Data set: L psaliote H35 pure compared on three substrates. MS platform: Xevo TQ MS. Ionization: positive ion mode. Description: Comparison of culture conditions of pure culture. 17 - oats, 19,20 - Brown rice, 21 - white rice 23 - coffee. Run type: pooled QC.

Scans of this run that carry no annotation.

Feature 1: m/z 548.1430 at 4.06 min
* 435.071,100
* 502.153,32
* 351.088,30
* 309.077,24
* 436.074,24
* 367.080,23
* 379.080,20
* 530.139,17
* 377.063,15
* 520.154,13
* 323.092,13
* 154.087,12
* 339.085,12
* 504.160,11
* 349.073,11
* 437.086,10
* 517.126,10
* 503.147,9
* 341.101,9
* 310.077,8
* 531.162,8
* 417.056,8

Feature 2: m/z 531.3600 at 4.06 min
* 374.122,100
* 318.060,60
* 358.127,57
* 417.059,56
* 340.119,34
* 418.063,34
* 499.207,25
* 376.135,21
* 514.216,20
* 375.135,19
* 514.247,17
* 435.070,16
* 236.149,16
* 488.130,15
* 311.093,13
* 514.194,13
* 375.118,12
* 516.233,11
* 502.148,11
* 502.220,11
* 470.133,10

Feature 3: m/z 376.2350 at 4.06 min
* 376.233,100
* 358.128,83
* 358.257,75
* 294.241,70
* 312.253,55
* 330.266,53
* 340.124,28
* 315.208,21
* 359.132,20
* 359.258,17
* 340.255,17
* 361.091,16
* 330.126,16
* 340.109,15
* 341.254,15
* 360.142,15
* 322.237,13
* 217.126,13
* 359.232,13
* 295.245,13
* 360.121,13
* 357.213,12

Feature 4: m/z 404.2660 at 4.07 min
* 389.244,100
* 262.143,78
* 290.138,73
* 329.222,62
* 230.119,47
* 264.158,42
* 248.128,41
* 347.233,39
* 386.291,31
* 322.273,19
* 388.217,18
* 368.282,16
* 358.293,15
* 340.280,15
* 372.074,10
* 387.298,9
* 204.138,9
* 390.233,9
* 386.147,8
* 348.241,8

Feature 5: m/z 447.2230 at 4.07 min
* 208.132,100
* 242.117,81
* 429.240,48
* 401.243,45
* 411.227,45
* 432.196,41
* 431.167,31
* 431.212,26
* 224.105,26
* 400.284,25
* 430.162,21
* 430.113,21
* 401.298,20
* 429.184,20
* 431.247,18
* 312.126,18
* 430.197,18
* 120.080,17
* 386.273,17
* 405.140,17
* 311.120,17
* 417.149,17

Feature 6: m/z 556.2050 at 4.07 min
* 538.207,100
* 168.103,81
* 384.146,48
* 442.151,28
* 540.213,23
* 539.201,22
* 538.235,21
* 443.139,20
* 537.220,20
* 385.161,17
* 539.222,16
* 385.142,16
* 270.124,15
* 384.127,15
* 520.196,14
* 400.285,14
* 440.132,13
* 538.268,13
* 526.214,13
* 169.106,13
* 438.118,12
* 525.245,12

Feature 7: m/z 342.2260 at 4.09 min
* 296.259,100
* 271.217,46
* 278.248,40
* 297.262,19
* 324.253,15
* 279.251,8
* 231.186,8
* 230.177,5

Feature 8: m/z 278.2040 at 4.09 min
* 260.237,100
* 201.048,90

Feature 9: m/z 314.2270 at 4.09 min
* 296.259,100
* 284.259,45
* 278.249,39
* 297.262,22
* 266.249,19
* 268.264,18
* 285.262,10
* 279.232,6
* 255.237,5
* 279.250,5
* 267.252,4

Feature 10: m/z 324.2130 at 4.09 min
* 278.248,100
* 306.243,81
* 280.263,36
* 279.251,21
* 309.079,13
* 296.181,11
* 307.235,11
* 307.250,11
* 296.257,7
* 288.233,7
* 112.041,7
* 113.098,7
* 296.072,6
* 297.077,5
* 283.064,5
* 133.103,5
* 281.078,4
* 308.252,4
* 295.061,4

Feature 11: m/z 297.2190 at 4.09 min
* 278.248,100
* 279.251,28
* 280.263,20
* 268.264,17
* 269.266,6

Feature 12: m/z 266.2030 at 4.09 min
* 254.104,100
* 249.100,96
* 240.102,87
* 250.125,80
* 223.148,74
* 164.146,72
* 248.239,68
* 121.103,63
* 227.063,62
* 213.089,60
* 138.130,59
* 169.102,59
* 251.183,59
* 241.086,56
* 242.122,54
* 239.071,51
* 251.078,49

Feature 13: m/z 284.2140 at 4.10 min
* 266.248,100
* 267.251,21
* 267.067,13
* 268.068,8
* 255.107,5
* 246.109,5
* 268.094,4
* 205.056,4
* 268.130,4

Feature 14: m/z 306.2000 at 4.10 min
* 289.190,100
* 183.057,100
* 261.194,97
* 292.263,84
* 278.249,53
* 271.181,44
* 155.062,38
* 267.078,38
* 211.048,36
* 293.250,31
* 281.081,25
* 262.199,24
* 279.097,24
* 290.195,24
* 291.120,21
* 212.052,18
* 280.260,18
* 288.228,18
* 272.182,17
* 223.070,17

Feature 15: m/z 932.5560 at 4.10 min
* 360.269,100
* 915.351,42
* 360.284,40
* 296.257,33
* 342.262,32
* 180.067,31
* 474.135,29
* 555.248,28
* 154.089,26
* 669.205,25
* 771.188,24
* 285.049,24
* 135.043,22
* 434.164,21
* 914.331,20
* 306.131,20
* 884.234,20
* 609.199,19
* 324.083,19
* 782.247,19
* 297.258,19
* 914.378,19

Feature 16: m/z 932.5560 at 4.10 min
* 360.277,100
* 899.319,48
* 537.234,41
* 932.566,40
* 262.109,40
* 820.226,39
* 288.126,36
* 771.148,35
* 552.157,33
* 323.094,31
* 365.079,30
* 776.221,28
* 555.239,28
* 915.264,27
* 560.158,26
* 307.146,26
* 563.159,26
* 752.285,25
* 135.047,25
* 570.191,25
* 832.307,24
* 578.154,23

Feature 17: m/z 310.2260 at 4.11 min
* 296.259,100
* 266.248,51
* 284.257,48
* 278.247,36
* 268.263,19
* 292.264,19
* 293.151,11
* 294.278,7
* 283.168,7
* 265.160,6
* 293.259,6
* 267.253,6
* 280.261,5
* 255.234,5
* 282.278,4

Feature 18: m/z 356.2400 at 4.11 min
* 342.264,100
* 296.259,80
* 314.269,49
* 278.248,38
* 266.248,25
* 324.253,24
* 280.264,10
* 241.216,9
* 284.258,6
* 295.226,5
* 312.254,5
* 306.242,5
* 307.226,5

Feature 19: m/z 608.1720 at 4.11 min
* 180.069,100
* 477.086,98
* 589.308,91
* 495.102,85
* 567.251,80
* 590.310,71
* 593.292,70
* 463.063,66
* 350.095,63
* 545.186,59
* 540.129,58
* 590.175,56
* 416.127,55
* 567.271,54
* 438.156,53
* 591.178,51
* 592.182,51
* 306.149,48
* 496.147,47
* 494.108,47
* 591.307,45
* 433.152,44

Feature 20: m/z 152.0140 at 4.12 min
* 112.041,100
* 113.968,99
* 134.059,89
* 95.088,83
* 115.058,74
* 114.050,66
* 101.036,61
* 104.050,60
* 128.053,48
* 72.939,46

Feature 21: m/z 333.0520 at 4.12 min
* 247.083,100
* 274.108,69
* 318.136,30
* 302.095,26
* 263.143,23
* 232.045,22
* 276.964,20
* 314.129,19
* 315.059,17
* 300.141,17
* 189.101,16
* 246.075,16
* 321.145,16
* 316.110,15
* 211.057,15
* 232.065,15
* 248.088,13
* 303.091,12

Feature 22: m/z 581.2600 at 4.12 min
* 581.256,100
* 564.174,50
* 548.272,45
* 565.317,38
* 555.221,37
* 331.141,37
* 138.018,35
* 397.096,34
* 533.260,33
* 534.272,31
* 231.101,28
* 411.102,28
* 535.154,28
* 479.185,27
* 566.198,27
* 424.177,27
* 444.184,26
* 452.176,24
* 538.205,24
* 508.251,23
* 509.194,23
* 535.242,23

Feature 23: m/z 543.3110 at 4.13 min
* 526.301,100
* 257.183,95
* 528.262,88
* 525.166,46
* 384.167,40
* 528.307,40
* 383.163,37
* 525.219,36
* 516.221,36
* 511.178,34
* 373.180,34
* 357.136,32
* 525.285,31
* 498.186,29
* 425.129,28
* 527.186,27
* 363.170,26
* 262.106,25
* 99.002,24
* 242.103,24
* 306.116,24

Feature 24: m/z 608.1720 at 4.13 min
* 590.173,100
* 495.093,98
* 591.258,91
* 453.081,85
* 589.313,78
* 95.051,73
* 389.061,71
* 463.063,70
* 559.292,69
* 608.169,67
* 580.345,66
* 398.141,64
* 296.113,63
* 465.070,60
* 593.316,59
* 422.173,58
* 513.131,58
* 315.138,58
* 590.150,55
* 363.087,55
* 379.066,54
* 253.121,54

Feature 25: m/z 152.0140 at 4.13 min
* 115.053,100
* 114.047,71
* 128.051,57
* 128.063,36
* 96.080,24
* 130.064,18
* 88.033,15
* 125.010,14

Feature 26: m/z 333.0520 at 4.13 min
* 261.150,100
* 247.081,93
* 318.136,89
* 247.147,88
* 273.228,86
* 233.195,81
* 303.057,75
* 271.216,73
* 289.157,67
* 316.069,65
* 204.091,56
* 306.119,53
* 318.118,49
* 318.148,48
* 273.197,44
* 305.073,39

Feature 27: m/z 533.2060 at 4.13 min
* 374.242,100
* 435.072,85
* 518.148,73
* 517.140,72
* 311.088,61
* 504.166,56
* 283.065,55
* 517.266,54
* 449.132,53
* 499.143,48
* 428.098,44
* 515.274,43
* 276.182,42
* 282.006,39
* 478.147,39
* 516.175,39
* 516.224,37
* 515.158,36
* 517.180,35

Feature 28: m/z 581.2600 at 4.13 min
* 454.187,100
* 309.071,68
* 566.186,63
* 470.100,62
* 564.172,60
* 548.221,59
* 565.274,56
* 535.654,55
* 259.205,54
* 417.225,51
* 551.153,50
* 539.209,50
* 562.297,49
* 563.223,45
* 536.135,37
* 320.162,37
* 351.080,37
* 548.174,37
* 565.173,36
* 260.103,36
* 377.071,35
* 371.214,35

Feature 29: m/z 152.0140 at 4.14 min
* 128.049,100
* 114.046,33
* 129.056,22
* 101.042,21
* 113.964,17
* 113.952,15
* 127.051,14

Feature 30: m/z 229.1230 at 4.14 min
* 172.101,100
* 173.106,30

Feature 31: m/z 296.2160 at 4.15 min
* 278.248,100
* 280.263,87
* 279.249,20
* 281.266,17
* 268.264,14
* 133.101,4

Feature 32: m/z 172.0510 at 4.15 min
* 159.092,100
* 157.075,60
* 170.085,14
* 130.068,12
* 158.083,11
* 131.057,9
* 172.053,8
* 160.094,7
* 144.079,7
* 145.085,6
* 147.096,6
* 160.102,5
* 130.057,5
* 156.068,4
* 146.095,4

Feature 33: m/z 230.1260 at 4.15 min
* 172.099,100
* 173.105,39
* 160.099,33
* 211.050,30

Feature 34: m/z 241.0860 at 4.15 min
* 229.170,100
* 213.138,29
* 187.122,9
* 174.115,9
* 194.027,8
* 214.141,6

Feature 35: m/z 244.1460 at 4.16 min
* 229.170,100
* 174.115,29
* 230.174,16
* 159.093,7
* 175.118,6
* 187.121,5
* 203.118,5
* 228.091,4
* 229.089,4

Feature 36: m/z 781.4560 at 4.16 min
* 763.427,100
* 253.195,88
* 764.425,51
* 621.329,32
* 127.040,28
* 344.276,24
* 705.386,20
* 85.029,18
* 625.198,17
* 157.105,16
* 254.197,14
* 706.386,14
* 765.443,13
* 763.263,12
* 255.210,11
* 109.028,11
* 187.057,10
* 395.293,10
* 326.267,10
* 622.331,9
* 360.266,8
* 271.203,8

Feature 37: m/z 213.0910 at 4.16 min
* 171.093,100
* 186.093,62
* 175.053,59
* 198.113,59
* 198.088,55
* 185.096,52
* 172.076,50
* 187.075,48
* 172.092,46
* 197.046,44
* 174.061,43
* 172.109,40
* 173.076,35
* 184.073,34
* 154.076,34
* 157.064,33
* 153.074,32
* 197.064,32
* 175.080,32
* 195.109,31
* 168.061,30
* 185.068,29

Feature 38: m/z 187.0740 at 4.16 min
* 172.099,100
* 145.069,60
* 160.085,47
* 159.081,46
* 147.085,43
* 158.099,41
* 162.095,38
* 131.089,36
* 161.057,35
* 171.043,35
* 161.102,34
* 117.060,31
* 147.049,30
* 160.071,30
* 131.063,29
* 168.061,28
* 159.094,25
* 172.065,25
* 120.083,23
* 171.081,22
* 185.100,21
* 105.073,21

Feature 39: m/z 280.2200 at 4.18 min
* 201.045,100
* 202.050,15
* 236.237,11
* 253.082,8
* 265.094,7
* 210.093,6
* 266.249,6
* 185.080,5
* 239.092,5
* 266.111,5

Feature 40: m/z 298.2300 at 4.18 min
* 280.263,100
* 279.251,79
* 216.066,59
* 271.059,59
* 285.161,56
* 281.271,21
* 270.101,20
* 217.072,17
* 282.078,17
* 282.119,17
* 284.108,16
* 272.127,14
* 188.071,14
* 281.085,14
* 216.098,13
* 280.128,12
* 195.054,12
* 232.117,11
* 186.089,10

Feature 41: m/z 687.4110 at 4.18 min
* 274.107,100
* 109.065,47
* 360.272,30
* 669.392,25
* 342.264,22
* 296.258,20
* 275.111,18
* 314.271,17
* 687.415,15
* 652.391,14
* 633.371,12
* 288.124,11
* 361.279,11
* 670.409,10
* 651.379,10
* 671.231,9
* 166.051,9
* 135.048,8
* 343.273,8
* 669.275,7
* 556.323,7
* 554.223,7

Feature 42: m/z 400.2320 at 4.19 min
* 384.275,100
* 342.264,35
* 296.258,26
* 324.254,22
* 385.278,21
* 278.248,19
* 280.264,14
* 320.259,10
* 306.242,10
* 338.269,8
* 356.280,7
* 343.267,7
* 295.227,7
* 366.264,5
* 360.275,5
* 325.254,5
* 253.217,5
* 297.262,4

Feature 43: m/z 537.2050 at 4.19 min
* 384.143,100
* 521.107,54
* 537.210,34
* 184.074,33
* 385.146,22
* 358.166,18
* 518.326,14
* 104.107,10
* 522.109,9
* 520.252,9
* 522.208,8
* 324.115,8
* 494.208,8
* 493.222,7
* 304.119,7
* 519.253,7
* 523.110,7
* 521.156,7
* 250.101,7
* 185.077,6
* 520.146,6
* 437.088,6

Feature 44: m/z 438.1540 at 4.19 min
* 438.158,100
* 382.126,79
* 278.177,37
* 341.104,36
* 421.278,35
* 414.191,34
* 399.165,32
* 422.085,32
* 423.276,30
* 423.170,29
* 190.087,29
* 397.168,28
* 421.256,28
* 250.177,28
* 289.115,27
* 327.076,26

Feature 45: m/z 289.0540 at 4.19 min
* 167.060,100
* 274.102,64
* 161.097,54
* 195.054,50
* 271.206,40
* 185.074,35
* 273.128,29
* 289.055,28
* 188.072,26
* 274.162,25
* 162.097,19
* 206.155,18
* 261.100,18
* 273.109,18
* 231.097,17
* 260.097,17
* 270.166,17

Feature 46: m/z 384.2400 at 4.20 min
* 320.259,100
* 278.248,41
* 366.264,37
* 296.258,29
* 321.262,21
* 338.269,15
* 324.253,12
* 367.267,9
* 322.272,9
* 280.263,9
* 342.264,8
* 279.249,7
* 308.257,6
* 297.262,6
* 306.243,6
* 314.267,5
* 344.146,5

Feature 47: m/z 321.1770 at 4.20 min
* 275.212,100
* 278.249,87
* 303.207,74
* 306.243,52
* 180.139,25
* 276.214,19
* 280.264,16
* 279.251,15
* 304.208,14
* 232.122,9

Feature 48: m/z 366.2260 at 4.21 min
* 320.258,100
* 278.249,77
* 328.172,57
* 335.197,41
* 321.262,25
* 351.120,21
* 296.257,16
* 279.250,16
* 265.119,15
* 327.225,11
* 339.085,10
* 348.125,9
* 324.255,9
* 325.072,8
* 329.168,8
* 349.071,7
* 281.051,7
* 351.140,7
* 306.242,7
* 243.212,7

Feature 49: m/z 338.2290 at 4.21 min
* 296.258,100
* 278.249,71
* 308.258,65
* 320.260,36
* 324.253,24
* 306.240,21
* 323.133,19
* 280.266,18
* 309.260,13
* 294.281,9
* 321.117,9
* 297.080,8
* 323.113,8

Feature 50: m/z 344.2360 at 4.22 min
* 280.264,100
* 298.274,68
* 326.269,52
* 281.265,24
* 282.277,15
* 299.277,14
* 327.271,13
* 241.216,9

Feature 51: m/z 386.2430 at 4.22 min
* 321.262,100
* 344.146,61
* 367.267,46
* 279.251,36
* 297.263,22
* 360.143,20
* 386.241,19
* 339.273,17
* 345.151,17
* 322.266,16
* 357.253,15
* 347.230,13
* 370.129,12
* 325.256,12
* 345.204,10
* 341.088,10
* 309.264,10
* 278.249,10
* 346.128,9
* 370.232,9
* 348.250,8
* 320.255,8

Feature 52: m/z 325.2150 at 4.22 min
* 280.264,100
* 281.266,20

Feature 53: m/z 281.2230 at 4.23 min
* 266.248,100
* 167.120,44
* 237.195,40
* 201.047,27
* 265.087,25
* 267.069,23
* 263.153,20
* 263.177,20
* 253.163,18
* 173.099,18
* 237.085,18
* 264.103,18
* 266.085,17
* 202.053,17
* 202.042,17
* 254.085,17
* 204.063,16
* 264.235,15

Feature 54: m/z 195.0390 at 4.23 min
* 138.066,100
* 180.066,12
* 113.964,7
* 72.939,5
* 139.068,5
* 110.069,5

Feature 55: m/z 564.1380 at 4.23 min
* 432.144,100
* 414.132,89
* 460.137,83
* 367.079,74
* 404.151,63
* 321.075,57
* 349.069,49
* 461.143,47
* 395.075,47
* 339.085,40
* 374.111,37
* 392.115,34
* 433.144,33
* 405.152,32
* 348.121,28
* 323.089,27
* 293.083,26
* 306.115,26
* 376.155,22
* 311.088,19
* 292.130,19
* 547.153,19

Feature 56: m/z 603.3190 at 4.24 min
* 585.317,100
* 586.321,34
* 486.212,34
* 603.326,23
* 487.216,11
* 587.324,10
* 469.187,7
* 468.200,6
* 425.198,5
* 443.205,4
* 504.224,4
* 460.234,4

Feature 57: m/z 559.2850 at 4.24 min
* 449.089,100
* 463.241,73
* 531.250,61
* 428.209,52
* 541.294,52
* 445.240,43
* 380.079,41
* 542.220,41
* 528.211,37
* 543.174,34
* 542.133,33
* 332.152,33
* 529.188,32
* 398.185,32
* 377.065,30
* 540.229,30
* 543.204,29
* 456.201,29
* 318.133,28
* 455.182,27

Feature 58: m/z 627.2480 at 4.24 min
* 438.157,100
* 595.131,93
* 609.241,78
* 324.131,57
* 474.176,52
* 608.255,51
* 434.158,50
* 456.162,49
* 354.132,44
* 180.068,38
* 597.305,34
* 502.111,33
* 154.088,33
* 595.185,31
* 396.146,30
* 541.076,30
* 610.180,30
* 439.159,29
* 367.089,29
* 610.227,29
* 457.172,29
* 476.172,28

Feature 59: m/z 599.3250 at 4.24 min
* 583.288,100
* 484.200,74
* 585.313,73
* 496.287,70
* 583.317,61
* 581.300,58
* 584.294,31
* 582.164,23
* 470.173,22
* 497.289,21
* 567.174,20
* 457.180,18
* 582.227,17
* 486.225,16
* 505.260,15
* 403.124,14
* 423.178,13
* 486.195,13
* 424.179,13
* 582.282,13
* 471.181,13
* 395.077,11

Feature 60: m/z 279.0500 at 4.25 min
* 201.046,100
* 260.237,27
* 168.102,18
* 202.047,14
* 133.101,12
* 237.195,12
* 262.082,11
* 261.225,10

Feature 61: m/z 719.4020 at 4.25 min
* 719.409,100
* 253.194,19
* 120.079,11
* 700.328,11
* 703.236,11
* 703.342,10
* 689.253,9
* 295.093,8
* 564.168,8
* 211.142,8
* 504.167,8
* 517.143,7
* 602.156,7
* 563.355,7
* 288.125,7
* 603.156,7
* 701.244,7
* 412.168,7
* 704.314,7
* 167.065,7
* 639.159,7
* 702.304,6

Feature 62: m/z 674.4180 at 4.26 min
* 630.426,100
* 674.423,81
* 185.097,44
* 631.436,32
* 230.095,23
* 186.107,22
* 642.170,16
* 657.218,15
* 562.236,14
* 659.270,13
* 645.402,13
* 575.157,12
* 657.385,12
* 621.263,11
* 381.128,11
* 345.252,11
* 658.371,11
* 648.295,11
* 376.157,11
* 632.439,11
* 358.134,11
* 644.215,10

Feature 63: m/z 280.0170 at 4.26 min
* 201.047,100
